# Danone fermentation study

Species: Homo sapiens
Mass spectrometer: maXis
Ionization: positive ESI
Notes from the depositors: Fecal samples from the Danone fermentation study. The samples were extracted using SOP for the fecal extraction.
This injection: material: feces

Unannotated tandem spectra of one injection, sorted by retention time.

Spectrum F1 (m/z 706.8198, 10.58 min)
117.092 <9>
186.123 <7>
233.176 <6>
305.870 <4>
325.216 <5>
337.105 <5>
365.135 <23>
366.144 <6>
409.268 <5>
704.150 <7>
704.499 <14>
704.832 <13>
705.160 <8>
706.819 <100>

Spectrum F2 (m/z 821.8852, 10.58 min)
87.046 <21>
145.083 <7>
157.127 <7>
255.156 <6>
554.151 <7>
706.486 <10>
802.889 <18>
803.549 <7>
803.886 <8>
804.251 <7>
818.574 <10>
819.896 <17>
820.232 <27>
821.884 <100>

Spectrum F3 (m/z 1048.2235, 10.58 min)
87.047 <3>
117.091 <4>
389.248 <5>
621.425 <3>
795.537 <4>
802.857 <4>
1044.219 <10>
1044.733 <8>
1045.211 <6>
1045.261 <12>
1045.747 <9>
1046.249 <18>
1046.698 <29>
1048.228 <100>

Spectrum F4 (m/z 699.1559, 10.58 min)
99.080 <94>
117.088 <64>
175.134 <86>
186.123 <99>
203.134 <60>
244.171 <86>
247.829 <71>
267.174 <67>
286.863 <58>
351.235 <98>
409.263 <84>
467.306 <63>
696.483 <100>
697.513 <57>

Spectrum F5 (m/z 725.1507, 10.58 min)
87.042 <12>
200.127 <9>
338.108 <10>
685.435 <100>
686.437 <48>
687.436 <20>
705.805 <8>
706.154 <17>
706.488 <47>
706.817 <17>
721.485 <8>
722.626 <7>
723.517 <16>
725.152 <59>

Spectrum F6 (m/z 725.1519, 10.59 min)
81.032 <7>
87.045 <34>
685.303 <7>
685.437 <100>
686.433 <39>
706.143 <22>
706.500 <19>
706.820 <26>
721.584 <8>
721.636 <11>
723.279 <9>
723.516 <14>
723.592 <8>
725.149 <48>

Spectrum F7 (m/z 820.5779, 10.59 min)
87.045 <72>
200.117 <24>
229.146 <24>
258.164 <28>
786.544 <26>
802.886 <30>
803.222 <100>
803.559 <43>
806.905 <26>
816.582 <24>
816.899 <27>
817.046 <34>
818.071 <30>
818.591 <58>

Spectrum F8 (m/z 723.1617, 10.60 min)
87.043 <27>
186.128 <16>
331.155 <9>
338.110 <12>
607.406 <12>
685.434 <100>
686.424 <34>
720.007 <15>
720.495 <12>
720.816 <14>
720.979 <12>
721.489 <29>
721.625 <18>
723.171 <38>

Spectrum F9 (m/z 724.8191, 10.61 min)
87.045 <36>
175.134 <11>
200.122 <15>
685.435 <100>
686.439 <44>
687.445 <15>
706.161 <19>
706.490 <20>
706.823 <14>
721.502 <19>
721.629 <13>
722.524 <15>
723.169 <21>
724.817 <100>

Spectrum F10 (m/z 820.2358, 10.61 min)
87.043 <54>
99.079 <37>
117.090 <36>
204.132 <29>
603.407 <24>
706.497 <28>
802.882 <60>
803.215 <43>
816.060 <81>
816.582 <37>
816.712 <27>
817.706 <23>
818.552 <26>
820.232 <100>

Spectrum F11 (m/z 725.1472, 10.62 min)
87.042 <13>
200.123 <7>
233.180 <7>
258.164 <6>
664.455 <9>
685.435 <73>
686.437 <18>
687.435 <8>
706.139 <12>
706.480 <21>
722.504 <11>
723.153 <13>
723.500 <24>
725.149 <100>

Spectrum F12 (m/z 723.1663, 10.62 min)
87.045 <19>
94.017 <10>
175.135 <11>
233.178 <10>
337.093 <11>
427.264 <9>
685.433 <100>
686.443 <15>
720.514 <11>
720.597 <9>
721.451 <10>
721.496 <21>
721.607 <14>
723.166 <20>

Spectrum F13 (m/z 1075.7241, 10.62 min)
87.042 <17>
148.988 <7>
200.124 <10>
226.913 <9>
261.151 <8>
434.319 <8>
973.223 <9>
1048.248 <12>
1052.718 <12>
1053.232 <13>
1058.712 <8>
1073.235 <22>
1073.770 <34>
1075.723 <100>

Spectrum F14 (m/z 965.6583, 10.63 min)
87.044 <14>
215.128 <10>
456.832 <9>
706.480 <14>
798.266 <9>
803.213 <16>
942.653 <12>
943.176 <16>
943.642 <11>
961.161 <18>
961.642 <32>
962.660 <11>
963.184 <11>
965.658 <100>

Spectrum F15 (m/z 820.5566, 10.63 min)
87.044 <21>
568.375 <18>
706.157 <21>
763.854 <17>
802.887 <31>
803.220 <54>
803.549 <27>
816.573 <32>
816.694 <18>
817.626 <21>
817.801 <19>
818.583 <26>
818.915 <16>
820.562 <100>

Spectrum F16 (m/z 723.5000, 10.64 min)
87.044 <23>
101.070 <9>
175.129 <9>
200.122 <18>
203.126 <10>
258.163 <9>
337.106 <9>
629.514 <10>
685.435 <100>
686.438 <40>
706.472 <9>
709.797 <9>
721.502 <16>
723.493 <54>

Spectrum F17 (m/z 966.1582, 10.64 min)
309.143 <7>
320.046 <7>
627.028 <8>
682.612 <7>
822.249 <7>
931.673 <8>
937.143 <11>
961.657 <14>
962.677 <8>
962.977 <7>
963.177 <22>
963.695 <10>
964.212 <12>
966.162 <100>

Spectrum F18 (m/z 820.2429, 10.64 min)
87.044 <53>
213.106 <20>
591.377 <22>
802.894 <45>
803.205 <21>
803.546 <27>
806.562 <35>
816.066 <73>
816.562 <43>
817.064 <27>
818.077 <30>
818.227 <24>
818.597 <47>
820.233 <100>

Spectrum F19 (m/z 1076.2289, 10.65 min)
87.045 <22>
88.049 <8>
145.063 <7>
988.675 <7>
989.201 <6>
1047.741 <7>
1052.742 <6>
1073.027 <6>
1073.150 <5>
1073.265 <25>
1073.743 <20>
1074.260 <19>
1074.425 <8>
1076.229 <100>

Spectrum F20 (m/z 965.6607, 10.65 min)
101.068 <8>
157.128 <8>
716.168 <9>
803.598 <13>
921.616 <9>
931.002 <8>
940.880 <9>
943.670 <11>
961.143 <17>
962.147 <10>
962.671 <12>
963.202 <14>
963.699 <24>
965.653 <100>

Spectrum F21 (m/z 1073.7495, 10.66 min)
87.045 <100>
117.099 <32>
186.131 <22>
419.250 <24>
633.258 <25>
691.451 <30>
706.153 <23>
814.966 <21>
908.220 <24>
918.272 <23>
989.685 <23>
990.139 <21>
1070.199 <23>
1073.745 <64>

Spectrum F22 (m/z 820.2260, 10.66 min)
81.031 <49>
87.045 <45>
117.093 <95>
255.160 <48>
412.776 <56>
417.243 <62>
501.331 <38>
805.093 <42>
806.545 <46>
816.037 <53>
816.088 <36>
816.571 <100>
817.062 <75>
817.854 <44>

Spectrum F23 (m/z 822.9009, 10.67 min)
81.030 <28>
87.043 <15>
496.331 <22>
802.890 <58>
803.225 <47>
803.551 <31>
819.589 <20>
819.904 <82>
820.162 <20>
820.239 <79>
820.565 <100>
820.913 <25>
821.062 <37>
821.232 <54>

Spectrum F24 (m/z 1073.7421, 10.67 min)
87.046 <68>
316.208 <30>
337.108 <36>
429.283 <35>
437.998 <29>
473.240 <26>
943.868 <29>
1046.696 <32>
1048.251 <33>
1052.737 <40>
1053.214 <34>
1069.729 <34>
1070.772 <34>
1073.750 <100>

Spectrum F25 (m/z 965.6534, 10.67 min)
99.077 <11>
157.125 <11>
206.143 <10>
311.199 <10>
337.097 <12>
812.914 <12>
921.617 <16>
922.617 <12>
943.656 <19>
961.157 <11>
961.654 <24>
963.172 <25>
963.696 <48>
965.659 <100>

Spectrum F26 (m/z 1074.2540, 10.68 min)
87.045 <100>
157.108 <31>
203.125 <85>
337.103 <46>
487.331 <32>
883.716 <34>
902.128 <34>
972.502 <40>
1052.713 <65>
1053.227 <33>
1053.318 <36>
1071.251 <40>
1071.759 <44>
1072.594 <34>

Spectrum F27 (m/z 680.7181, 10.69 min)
226.949 <4>
243.100 <4>
337.105 <59>
338.106 <12>
365.062 <6>
365.136 <100>
366.140 <31>
573.367 <6>
631.398 <7>
663.451 <6>
677.409 <32>
677.592 <5>
678.406 <12>
680.718 <9>

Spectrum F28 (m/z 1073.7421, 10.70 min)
87.046 <28>
99.086 <12>
261.168 <26>
823.547 <18>
863.102 <13>
988.673 <20>
989.163 <12>
1030.234 <14>
1052.743 <19>
1054.722 <14>
1067.739 <12>
1070.641 <15>
1071.273 <13>
1073.753 <100>

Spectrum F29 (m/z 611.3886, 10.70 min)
117.088 <14>
215.051 <10>
226.951 <30>
276.928 <10>
283.263 <18>
337.103 <32>
607.903 <19>
608.429 <20>
608.907 <18>
609.004 <15>
609.077 <19>
609.429 <19>
609.750 <22>
611.387 <100>

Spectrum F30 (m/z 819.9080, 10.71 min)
337.102 <20>
340.235 <24>
356.218 <26>
387.237 <20>
661.444 <23>
725.488 <21>
802.897 <33>
815.710 <22>
816.060 <53>
816.538 <57>
816.584 <100>
817.571 <24>
818.243 <36>
819.904 <54>

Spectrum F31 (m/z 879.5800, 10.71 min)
117.096 <15>
287.181 <22>
338.108 <18>
417.252 <18>
531.314 <16>
821.558 <16>
822.220 <28>
823.918 <16>
830.749 <21>
875.735 <19>
876.622 <25>
877.653 <21>
877.936 <43>
879.587 <100>

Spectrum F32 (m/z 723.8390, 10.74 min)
87.042 <29>
117.090 <16>
175.133 <17>
273.182 <12>
313.202 <12>
533.333 <10>
546.362 <13>
649.424 <13>
685.434 <100>
686.430 <19>
720.544 <11>
721.515 <23>
721.697 <10>
723.838 <43>

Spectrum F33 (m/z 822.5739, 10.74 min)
81.031 <11>
467.307 <8>
764.583 <9>
802.895 <17>
803.214 <17>
818.563 <8>
819.902 <25>
820.231 <46>
820.508 <11>
820.573 <44>
820.806 <9>
820.906 <34>
821.052 <13>
822.564 <100>

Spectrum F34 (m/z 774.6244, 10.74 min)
201.125 <10>
302.679 <10>
590.909 <9>
703.501 <10>
706.512 <12>
706.632 <100>
707.635 <45>
725.153 <15>
728.610 <11>
769.555 <13>
771.683 <18>
771.794 <10>
771.997 <11>
772.589 <11>

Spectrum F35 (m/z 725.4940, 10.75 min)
81.032 <4>
87.044 <19>
99.080 <5>
117.090 <6>
229.146 <4>
233.175 <6>
261.166 <5>
685.435 <17>
686.443 <9>
722.519 <3>
723.163 <16>
723.496 <22>
723.836 <18>
725.493 <100>

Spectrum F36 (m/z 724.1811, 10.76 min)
81.030 <15>
87.045 <25>
117.092 <26>
175.131 <27>
200.123 <25>
203.126 <24>
621.423 <14>
685.437 <100>
686.441 <32>
721.512 <34>
721.632 <16>
721.840 <18>
722.522 <19>
724.181 <28>

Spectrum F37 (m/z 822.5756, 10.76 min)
117.089 <9>
157.104 <7>
200.121 <6>
233.176 <8>
737.516 <7>
803.216 <16>
803.552 <13>
818.589 <14>
819.889 <14>
820.233 <37>
820.571 <41>
820.669 <8>
820.912 <30>
822.568 <100>

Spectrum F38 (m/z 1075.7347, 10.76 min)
87.045 <11>
203.134 <6>
376.966 <4>
399.237 <4>
957.666 <5>
1039.285 <6>
1052.710 <8>
1053.219 <4>
1053.740 <4>
1071.215 <4>
1073.250 <20>
1073.752 <26>
1074.172 <4>
1075.724 <100>

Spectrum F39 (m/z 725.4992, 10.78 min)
87.043 <7>
117.091 <5>
175.132 <4>
215.149 <4>
229.142 <4>
273.187 <3>
685.438 <17>
686.434 <6>
722.519 <3>
723.166 <7>
723.497 <11>
723.726 <3>
723.839 <12>
725.495 <100>

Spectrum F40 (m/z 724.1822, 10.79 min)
81.032 <32>
87.043 <54>
99.079 <38>
115.075 <31>
117.091 <52>
175.132 <56>
215.143 <33>
233.178 <37>
496.330 <32>
587.559 <29>
685.437 <94>
686.433 <47>
721.502 <52>
724.177 <100>

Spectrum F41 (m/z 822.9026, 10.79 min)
87.043 <15>
233.176 <12>
554.377 <10>
583.392 <11>
803.214 <14>
804.220 <10>
819.599 <10>
819.673 <13>
819.890 <13>
820.229 <22>
820.572 <38>
820.922 <23>
821.048 <12>
822.897 <100>

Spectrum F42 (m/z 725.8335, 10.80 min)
87.044 <5>
117.092 <4>
233.175 <3>
267.181 <4>
273.183 <4>
305.874 <3>
685.437 <17>
686.442 <6>
723.159 <10>
723.500 <7>
723.836 <11>
724.179 <13>
724.252 <4>
725.833 <100>

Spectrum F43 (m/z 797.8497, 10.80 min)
233.173 <18>
267.184 <24>
505.339 <20>
515.441 <22>
525.354 <19>
555.379 <19>
679.471 <23>
738.503 <20>
748.476 <18>
793.485 <39>
793.543 <23>
794.499 <100>
795.503 <32>
797.841 <22>

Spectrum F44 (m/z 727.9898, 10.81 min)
87.043 <3>
685.437 <21>
686.437 <7>
724.181 <5>
724.505 <6>
724.688 <3>
724.814 <32>
725.152 <36>
725.377 <4>
725.497 <89>
725.573 <6>
725.831 <100>
726.167 <67>
727.983 <8>

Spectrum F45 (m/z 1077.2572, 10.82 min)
87.043 <8>
200.234 <4>
505.358 <5>
789.317 <5>
795.527 <5>
1053.204 <4>
1073.256 <11>
1073.758 <8>
1074.275 <10>
1074.660 <5>
1074.771 <17>
1075.298 <11>
1075.727 <47>
1077.245 <100>

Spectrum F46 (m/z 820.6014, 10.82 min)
87.044 <63>
563.378 <74>
612.941 <63>
794.549 <63>
795.563 <72>
796.561 <74>
803.551 <99>
806.546 <67>
816.566 <100>
817.080 <99>
817.708 <67>
818.575 <64>
818.616 <65>
818.937 <63>

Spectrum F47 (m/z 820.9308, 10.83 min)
81.031 <70>
175.131 <93>
186.122 <100>
203.135 <92>
313.207 <80>
496.341 <66>
612.923 <77>
615.584 <81>
619.406 <69>
628.441 <66>
802.535 <72>
817.834 <66>
818.592 <84>
818.958 <78>

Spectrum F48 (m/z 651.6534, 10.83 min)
337.062 <4>
337.106 <100>
338.110 <31>
339.108 <5>
548.355 <4>
583.477 <3>
648.391 <4>
648.438 <17>
649.420 <10>
649.523 <3>

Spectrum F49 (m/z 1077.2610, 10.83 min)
87.046 <9>
117.087 <4>
261.172 <4>
317.213 <4>
969.669 <4>
1014.183 <4>
1034.080 <4>
1073.254 <5>
1073.751 <15>
1074.268 <9>
1074.771 <13>
1075.285 <7>
1075.719 <17>
1077.252 <100>

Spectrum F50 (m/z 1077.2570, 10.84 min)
140.912 <5>
185.121 <5>
911.620 <6>
1023.692 <5>
1073.251 <6>
1073.445 <8>
1073.750 <11>
1074.238 <6>
1074.292 <6>
1074.758 <13>
1075.276 <7>
1075.556 <5>
1075.731 <41>
1077.252 <100>

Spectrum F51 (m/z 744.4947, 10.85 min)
87.043 <15>
115.076 <12>
117.092 <32>
615.582 <18>
701.469 <13>
725.498 <34>
725.831 <34>
740.852 <20>
741.502 <17>
741.881 <18>
742.534 <21>
742.833 <24>
742.865 <19>
744.504 <100>

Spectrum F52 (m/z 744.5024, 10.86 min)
87.045 <19>
117.092 <16>
649.427 <12>
725.013 <12>
725.505 <28>
725.827 <18>
726.157 <14>
729.494 <12>
741.187 <22>
741.476 <13>
741.501 <17>
742.501 <34>
742.840 <17>
744.500 <100>

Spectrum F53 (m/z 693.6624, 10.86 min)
87.047 <15>
101.072 <100>
102.070 <10>
158.966 <14>
294.947 <9>
343.200 <9>
457.293 <9>
477.997 <9>
505.371 <9>
559.521 <11>
690.464 <12>
690.983 <15>
691.460 <56>
691.922 <18>

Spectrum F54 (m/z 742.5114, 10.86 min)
87.045 <100>
276.851 <33>
337.104 <39>
338.114 <35>
433.298 <32>
649.879 <36>
727.482 <32>
738.738 <46>
738.995 <56>
739.617 <46>
740.318 <34>
740.538 <35>
740.595 <41>
740.685 <37>

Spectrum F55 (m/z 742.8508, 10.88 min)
87.042 <40>
175.143 <37>
226.958 <81>
295.195 <34>
317.204 <35>
725.497 <63>
739.261 <46>
739.516 <34>
739.611 <100>
739.697 <40>
739.808 <46>
740.515 <37>
740.599 <58>
742.844 <71>

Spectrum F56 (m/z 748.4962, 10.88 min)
117.091 <22>
615.591 <21>
725.493 <46>
725.839 <72>
726.169 <28>
726.484 <18>
744.513 <29>
744.837 <100>
745.167 <50>
745.253 <12>
745.503 <28>
745.590 <22>
746.409 <10>
746.532 <13>

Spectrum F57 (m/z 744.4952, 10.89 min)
87.042 <9>
117.092 <6>
337.111 <4>
383.256 <5>
725.496 <15>
725.834 <24>
726.158 <10>
726.498 <9>
741.506 <8>
741.996 <11>
742.078 <6>
742.505 <25>
742.852 <21>
744.498 <100>

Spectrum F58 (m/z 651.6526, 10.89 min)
337.106 <100>
338.109 <23>
339.122 <5>
648.437 <13>
649.428 <6>
649.547 <4>

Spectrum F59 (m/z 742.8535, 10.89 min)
81.032 <66>
87.044 <94>
117.090 <56>
215.149 <48>
317.204 <57>
705.507 <40>
724.016 <42>
725.143 <55>
728.825 <68>
739.252 <67>
739.596 <100>
739.824 <48>
740.497 <51>
740.620 <42>

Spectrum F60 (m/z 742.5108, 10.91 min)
87.045 <98>
99.081 <33>
115.076 <19>
117.092 <25>
175.134 <23>
255.157 <22>
337.104 <42>
496.342 <22>
725.502 <52>
738.506 <21>
739.276 <28>
739.609 <26>
740.904 <25>
742.507 <100>

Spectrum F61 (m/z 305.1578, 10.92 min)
83.077 <3>
91.055 <3>
108.054 <3>
124.088 <4>
138.961 <3>
212.242 <3>
303.110 <5>
303.142 <8>
305.158 <100>

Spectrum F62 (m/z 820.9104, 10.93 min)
81.031 <22>
87.041 <25>
99.079 <27>
101.097 <22>
117.089 <23>
157.122 <19>
496.825 <20>
621.416 <20>
795.533 <22>
816.559 <20>
817.199 <24>
817.553 <21>
819.264 <36>
820.905 <100>

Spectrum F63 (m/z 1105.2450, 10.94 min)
117.092 <6>
174.954 <6>
261.057 <5>
314.204 <5>
374.754 <5>
400.254 <5>
648.400 <6>
1077.766 <8>
1078.808 <5>
1092.387 <5>
1102.278 <13>
1102.778 <22>
1103.281 <9>
1105.249 <100>

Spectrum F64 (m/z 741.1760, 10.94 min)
87.045 <100>
157.122 <34>
229.144 <44>
261.168 <25>
316.206 <23>
337.113 <33>
394.760 <24>
481.333 <25>
697.913 <25>
737.476 <33>
738.507 <80>
738.752 <31>
739.487 <43>
739.578 <26>

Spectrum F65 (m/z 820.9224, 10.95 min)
175.133 <43>
235.161 <24>
447.292 <28>
496.826 <26>
554.365 <28>
563.377 <25>
603.415 <24>
615.574 <24>
737.493 <33>
795.525 <24>
814.902 <24>
817.554 <24>
819.322 <27>
820.912 <100>

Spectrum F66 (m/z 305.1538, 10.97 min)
91.054 <9>
113.063 <2>
169.017 <2>
180.100 <3>
208.036 <2>
212.233 <5>
222.977 <3>
226.064 <3>
236.990 <5>
276.977 <3>
303.110 <3>
303.138 <6>
305.157 <100>

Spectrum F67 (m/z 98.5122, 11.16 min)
77.998 <12>
80.974 <4>
86.008 <9>
87.004 <100>
88.004 <6>
88.028 <4>
90.947 <4>
96.010 <63>
97.009 <18>

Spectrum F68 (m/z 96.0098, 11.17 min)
86.006 <6>
87.004 <48>
87.037 <8>
87.120 <9>
88.007 <7>
90.951 <11>
94.012 <9>
96.010 <100>

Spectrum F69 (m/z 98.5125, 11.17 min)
78.002 <5>
86.007 <9>
87.005 <100>
88.008 <6>
90.946 <10>
96.010 <63>
96.096 <4>
97.010 <31>

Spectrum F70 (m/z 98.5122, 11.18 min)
78.001 <7>
86.005 <7>
87.004 <65>
88.004 <5>
90.948 <7>
95.009 <4>
96.009 <100>
97.009 <6>

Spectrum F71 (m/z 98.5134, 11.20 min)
78.001 <4>
86.930 <3>
87.005 <100>
88.001 <10>
88.954 <3>
90.948 <11>
95.004 <4>
96.010 <67>
97.009 <16>

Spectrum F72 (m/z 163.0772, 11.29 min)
105.034 <48>
113.966 <11>
117.979 <22>
131.978 <10>
136.081 <9>
138.987 <10>
139.980 <15>
141.966 <10>
143.960 <8>
163.076 <100>

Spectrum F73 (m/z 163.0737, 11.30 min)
80.944 <9>
84.959 <9>
85.966 <7>
105.034 <54>
116.971 <14>
117.980 <10>
121.962 <11>
132.986 <7>
139.963 <7>
140.036 <7>
144.997 <8>
153.133 <9>
154.990 <7>
163.076 <100>

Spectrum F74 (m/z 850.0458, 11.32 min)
250.903 <8>
431.955 <8>
543.967 <7>
596.142 <8>
633.628 <7>
658.798 <8>
675.973 <13>
676.011 <11>
752.277 <8>
789.028 <8>
803.570 <10>
808.001 <100>
809.024 <19>
850.046 <21>

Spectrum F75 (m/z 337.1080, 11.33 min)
98.986 <3>
250.877 <3>
256.835 <2>
268.889 <2>
272.886 <2>
280.870 <2>
288.890 <2>
296.868 <2>
312.833 <8>
314.885 <3>
330.847 <10>
331.858 <2>
335.188 <2>
337.105 <100>

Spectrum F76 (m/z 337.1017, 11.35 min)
98.984 <7>
242.863 <2>
248.892 <2>
250.880 <2>
264.048 <2>
268.890 <2>
270.890 <2>
284.075 <2>
293.885 <2>
312.836 <4>
322.382 <2>
330.847 <23>
334.849 <2>
337.104 <100>

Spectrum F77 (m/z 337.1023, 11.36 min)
98.981 <4>
116.993 <1>
232.870 <1>
250.880 <2>
288.913 <2>
294.868 <2>
302.378 <2>
312.836 <6>
314.841 <1>
314.882 <3>
330.849 <14>
331.848 <2>
332.849 <1>
337.105 <100>

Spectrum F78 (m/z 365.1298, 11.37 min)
87.045 <37>
105.033 <35>
234.910 <52>
290.343 <42>
296.863 <65>
316.754 <36>
318.882 <100>
321.937 <36>
322.358 <45>
341.828 <33>
341.913 <52>
343.859 <48>
358.368 <38>
358.836 <35>

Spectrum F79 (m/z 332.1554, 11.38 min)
105.034 <6>
149.060 <100>
150.063 <11>
232.872 <3>
268.894 <11>

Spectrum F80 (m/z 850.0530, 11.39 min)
149.063 <6>
165.945 <7>
175.990 <7>
185.939 <5>
257.251 <6>
319.928 <7>
461.993 <5>
563.976 <6>
575.714 <6>
655.988 <7>
675.995 <13>
808.001 <100>
809.005 <18>
850.043 <26>

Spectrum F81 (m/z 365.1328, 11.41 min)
272.857 <4>
283.031 <4>
285.894 <4>
294.828 <5>
295.883 <12>
318.900 <6>
319.896 <4>
320.367 <5>
322.394 <8>
328.732 <7>
328.864 <5>
341.371 <5>
361.966 <5>
365.136 <100>

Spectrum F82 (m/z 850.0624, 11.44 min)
212.918 <6>
289.186 <7>
337.101 <7>
543.949 <6>
550.726 <6>
563.966 <8>
662.555 <7>
675.985 <9>
768.637 <7>
792.486 <8>
808.004 <100>
808.985 <10>
809.992 <8>
850.052 <26>

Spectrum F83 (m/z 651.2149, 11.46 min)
79.023 <14>
105.032 <7>
149.058 <10>
324.887 <9>
337.105 <100>
338.114 <18>
339.094 <8>
436.801 <6>
465.126 <5>
468.718 <10>
484.682 <12>
592.784 <10>
601.313 <6>
607.011 <6>

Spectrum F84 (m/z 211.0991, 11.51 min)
95.052 <7>
105.034 <26>
129.124 <7>
149.061 <100>
149.943 <7>
150.065 <22>
160.076 <7>
165.092 <9>
180.890 <8>
182.917 <6>
188.926 <16>
194.996 <11>
195.114 <7>
201.013 <7>

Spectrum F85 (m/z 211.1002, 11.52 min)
105.015 <9>
105.033 <34>
129.996 <8>
139.150 <12>
149.031 <8>
149.060 <100>
150.063 <15>
161.131 <14>
168.005 <7>
187.971 <8>
188.925 <20>
193.931 <9>
194.944 <11>
204.975 <10>

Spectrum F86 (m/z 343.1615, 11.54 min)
105.034 <17>
106.042 <3>
163.076 <100>
164.079 <13>
238.926 <4>
331.168 <4>

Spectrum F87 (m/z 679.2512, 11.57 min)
334.103 <8>
337.106 <19>
338.109 <7>
339.103 <9>
365.136 <100>
366.139 <17>
441.757 <8>
480.069 <7>
498.667 <10>
557.264 <8>
561.758 <9>
564.386 <8>
574.729 <7>
588.302 <8>

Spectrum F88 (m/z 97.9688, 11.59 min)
87.003 <100>
95.016 <21>
96.010 <25>
97.969 <36>

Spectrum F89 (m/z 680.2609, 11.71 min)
82.038 <5>
225.098 <5>
305.857 <6>
337.110 <35>
365.138 <100>
366.141 <17>
436.809 <5>
439.905 <6>
494.943 <5>
509.766 <5>
561.680 <6>
612.194 <6>
638.936 <5>
674.140 <7>

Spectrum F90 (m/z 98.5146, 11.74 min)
80.974 <6>
87.004 <91>
90.949 <6>
96.010 <100>
97.010 <9>

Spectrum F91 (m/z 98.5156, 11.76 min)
87.005 <97>
96.009 <100>
98.513 <63>
